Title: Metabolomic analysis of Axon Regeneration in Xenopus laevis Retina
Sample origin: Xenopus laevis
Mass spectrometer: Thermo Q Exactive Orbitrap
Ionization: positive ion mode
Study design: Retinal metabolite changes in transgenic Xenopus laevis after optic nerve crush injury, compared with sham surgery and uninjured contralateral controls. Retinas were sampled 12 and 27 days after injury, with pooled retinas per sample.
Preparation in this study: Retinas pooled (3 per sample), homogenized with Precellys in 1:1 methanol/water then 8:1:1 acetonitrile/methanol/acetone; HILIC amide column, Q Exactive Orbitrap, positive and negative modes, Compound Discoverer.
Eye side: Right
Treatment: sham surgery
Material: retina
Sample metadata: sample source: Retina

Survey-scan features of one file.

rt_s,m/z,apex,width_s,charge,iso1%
127,553.3121,1.1e6,5,1,31
127,493.3121,1.1e6,6,-,-
127,597.3382,1.0e6,5,1,33
127,301.3286,1.0e6,5,-,-
127,587.2732,9.6e5,5,1,34
127,320.2884,9.4e5,5,1,19
127,342.3357,9.2e5,5,-,-
127,348.3251,8.3e5,6,1,27
127,331.2081,8.0e5,5,-,-
127,675.3253,7.8e5,5,1,26
127,449.2860,7.1e5,6,-,-
127,543.2472,7.1e5,5,-,-
127,497.2344,6.9e5,5,-,-
127,509.2861,6.8e5,6,-,-
127,342.1007,6.7e5,5,-,-
127,366.2911,6.1e5,6,-,-
127,719.3512,6.0e5,5,-,-
127,368.3513,5.9e5,5,-,-
127,414.3354,5.4e5,5,-,-
127,374.3407,5.3e5,5,1,32
127,368.4240,5.3e5,6,-,-
127,234.2040,5.3e5,5,-,-
127,581.3644,5.1e5,6,-,-
127,87.0921,4.9e5,5,-,-
127,449.3472,4.9e5,5,-,-
127,330.3146,4.5e5,4,-,-
127,268.2110,4.5e5,5,-,-
127,91.0544,4.5e5,5,-,-
127,387.0860,4.4e5,6,-,-
127,439.2209,4.2e5,6,-,-
127,615.3256,3.8e5,5,1,32
127,443.3331,3.6e5,5,-,-
127,121.0162,3.6e5,5,-,-
127,495.0889,3.6e5,6,-,-
127,327.3804,3.5e5,5,-,-
127,193.1809,3.2e5,10,-,-
127,71.0820,3.2e5,6,-,-
127,633.2963,3.1e5,6,-,-
127,642.3677,3.1e5,6,-,-
127,629.3129,3.0e5,5,-,-
127,338.1487,2.9e5,7,-,-
127,468.3880,2.9e5,6,-,-
127,632.3025,2.8e5,4,-,-
127,669.4165,2.7e5,5,-,-
127,773.4425,2.6e5,7,-,-
127,410.3465,2.6e5,5,-,-
127,429.3173,2.3e5,6,-,-
127,432.2369,2.3e5,7,-,-
127,370.3669,2.3e5,12,-,-
127,415.3018,2.3e5,5,-,-
127,703.3775,2.2e5,5,-,-
127,462.2968,2.2e5,5,-,-
127,303.1407,2.2e5,13,-,-
127,258.3058,2.1e5,14,-,-
127,313.2920,2.1e5,6,-,-
127,340.3565,2.1e5,7,-,-
127,501.2182,2.0e5,8,-,-
127,425.2858,1.9e5,4,-,-
127,386.2372,1.8e5,6,-,-
127,508.5802,1.7e5,7,-,-
127,600.4663,1.7e5,6,-,-
127,115.1230,1.6e5,5,-,-
127,474.2902,1.6e5,6,-,-
127,484.2504,1.6e5,6,-,-
127,126.1106,1.6e5,4,-,-
127,635.4111,1.6e5,18,-,-
127,586.4505,1.6e5,7,-,-
127,342.2112,1.5e5,7,-,-
127,517.3700,1.5e5,6,-,-
127,129.1021,1.5e5,7,-,-
135,104.1090,1.5e6,6,-,-
135,478.2918,1.5e6,4,1,22
135,564.3577,1.5e6,4,-,-
135,130.1590,1.5e6,4,-,-
135,581.3647,1.5e6,4,1,24
135,87.0921,1.5e6,4,-,-
135,331.2083,1.4e6,4,-,-
135,340.3202,1.4e6,6,-,-
135,541.2609,1.4e6,4,-,-
135,421.3161,1.4e6,4,-,-
135,371.0914,1.4e6,4,1,27
135,91.0545,1.4e6,4,-,-
135,285.2895,1.4e6,5,-,-
135,208.1176,1.3e6,4,-,-
135,270.3149,1.3e6,4,-,-
135,153.1384,1.3e6,4,-,-
135,196.2056,1.3e6,4,-,-
135,719.3521,1.3e6,4,1,46
135,393.2849,1.3e6,4,-,-
135,483.2473,1.3e6,4,-,-
135,198.0973,1.3e6,5,-,-
135,193.1810,1.2e6,7,-,-
135,121.0163,1.2e6,5,-,-
135,195.1223,1.2e6,6,-,-
135,374.3408,1.2e6,4,1,33
135,742.4487,1.2e6,4,1,27
135,368.3514,1.2e6,6,-,-
135,127.1229,1.2e6,4,-,-
135,338.2600,1.2e6,4,-,-
135,328.2320,1.2e6,4,-,-
135,388.3927,1.2e6,4,-,-
135,271.2738,1.1e6,6,-,-
135,608.3835,1.1e6,4,1,26
135,139.0500,1.1e6,5,-,-
135,571.2995,1.1e6,4,-,-
135,182.1900,1.1e6,4,-,-
135,763.3782,1.1e6,4,-,-
135,188.1641,1.1e6,6,-,-
135,585.2870,1.1e6,4,-,-
135,94.0655,1.1e6,6,-,-
135,312.3617,1.0e6,4,-,-
135,258.2785,1.0e6,5,-,-
135,239.1483,1.0e6,5,-,-
135,251.1848,1.0e6,6,-,-
135,299.3052,9.9e5,5,-,-
135,301.0745,9.9e5,7,-,-
135,729.4170,9.9e5,6,-,-
135,129.1386,9.7e5,4,-,-
135,536.6118,9.7e5,6,1,37
135,114.1278,9.6e5,4,-,-
135,195.1488,9.6e5,4,-,-
135,387.0862,9.6e5,4,-,-
135,330.3148,9.4e5,6,-,-
135,220.0899,9.4e5,4,-,-
135,308.2425,9.4e5,4,-,-
135,652.4098,9.4e5,4,-,-
135,254.2836,9.2e5,7,-,-
135,499.2211,9.1e5,6,-,-
135,102.0553,9.1e5,7,-,-
135,108.0809,8.9e5,6,-,-
135,174.1485,8.9e5,8,-,-
135,172.1692,8.6e5,6,-,-
135,272.2941,8.6e5,6,-,-
135,460.2679,8.6e5,4,-,-
135,268.2110,8.5e5,4,-,-
135,71.0820,8.4e5,4,-,-
135,302.2836,8.4e5,6,-,-
135,615.3258,8.3e5,4,-,-
135,405.2601,8.3e5,6,-,-
135,752.5138,8.2e5,4,1,53
135,625.3910,8.1e5,4,-,-
135,313.1977,8.0e5,4,-,-
135,90.9770,7.8e5,7,-,-
135,481.2609,7.7e5,4,-,-
135,158.1536,7.7e5,5,-,-
135,589.2705,7.7e5,6,-,-
135,465.2605,7.7e5,6,-,-
135,482.4036,7.7e5,4,-,-
135,773.4430,7.6e5,7,-,-
135,202.1797,7.6e5,6,-,-
135,342.1010,7.5e5,4,-,-
135,545.2446,7.4e5,8,-,-
135,228.2318,7.4e5,5,-,-
135,215.1250,7.2e5,6,-,-
135,526.4301,7.2e5,4,-,-
135,495.0892,7.1e5,6,-,-
135,434.2659,7.1e5,6,-,-
135,449.3476,6.9e5,4,-,-
135,405.0522,6.8e5,4,-,-
135,786.4747,6.7e5,4,-,-
135,328.3200,6.7e5,6,-,-
135,101.1076,6.7e5,4,-,-
135,398.2404,6.6e5,6,-,-
135,97.0764,6.6e5,4,-,-
135,569.3133,6.6e5,4,-,-
135,190.0858,6.6e5,6,-,-
135,659.3514,6.5e5,4,-,-
135,173.1071,6.4e5,7,-,-
135,144.1381,6.4e5,9,-,-
135,525.2869,6.3e5,4,-,-
135,200.2004,6.2e5,7,-,-
135,439.2209,6.1e5,7,-,-
135,372.2580,6.1e5,4,-,-
135,186.1849,5.9e5,7,-,-
135,438.3779,5.9e5,4,-,-
135,443.3332,5.8e5,6,-,-
135,570.4560,5.8e5,4,-,-
135,334.2863,5.8e5,6,-,-
135,807.4032,5.8e5,7,-,-
135,498.3992,5.7e5,4,-,-
135,400.3048,5.7e5,6,-,-
135,119.0854,5.7e5,6,-,-
135,122.0964,5.6e5,8,-,-
135,150.1275,5.6e5,6,-,-
135,240.1800,5.5e5,4,-,-
135,330.2267,5.5e5,4,-,-
135,276.2684,5.4e5,4,-,-
135,468.3884,5.4e5,4,-,-
135,472.3620,5.3e5,4,-,-
135,550.6273,5.2e5,8,-,-
135,669.4167,5.2e5,4,-,-
135,512.4146,5.2e5,4,-,-
135,283.1745,5.1e5,6,-,-
135,483.1641,5.1e5,4,-,-
135,614.4818,5.0e5,4,-,-
135,477.3427,5.0e5,7,-,-
135,425.2862,5.0e5,7,-,-
135,244.1901,4.9e5,8,-,-
135,286.2731,4.9e5,12,-,-
135,556.4405,4.9e5,4,-,-
